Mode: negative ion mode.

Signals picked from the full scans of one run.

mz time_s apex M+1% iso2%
1167.862 980 3.1e1 - -
407.262 980 2.4e1 - -
822.381 981 3.0e1 - -
693.500 981 3.0e1 - -
249.149 981 1.8e1 - -
527.444 981 5.5e1 - -
867.593 981 3.8e1 - -
452.325 981 3.3e1 - -
934.497 981 2.7e1 - -
575.130 981 2.1e1 - -
741.497 982 5.1e1 - -
780.374 982 3.0e1 - -
773.561 982 3.3e1 - -
759.556 982 3.1e1 - -
862.616 982 2.6e1 - -
135.892 982 2.5e1 - -
773.425 983 5.7e1 - -
789.552 983 5.6e1 - -
170.831 983 2.9e1 - -
164.836 983 5.8e1 - -
972.484 983 4.8e1 - -
136.861 983 3.9e1 - -
849.604 983 3.2e1 - -
944.490 983 3.0e1 - -
844.369 984 6.2e1 - -
787.529 984 5.4e1 - -
717.507 984 3.3e1 - -
895.563 984 2.2e1 - -
659.495 984 1.6e1 - -
172.829 984 2.2e1 - -
713.178 984 2.1e1 - -
933.665 984 1.8e1 - -
349.241 985 5.3e1 - -
915.656 985 3.0e1 - -
528.444 985 2.2e1 - -
889.631 985 2.2e1 - -
670.321 985 2.0e1 - -
223.798 986 4.6e1 - -
813.401 986 3.0e1 - -
806.382 986 2.3e1 - -
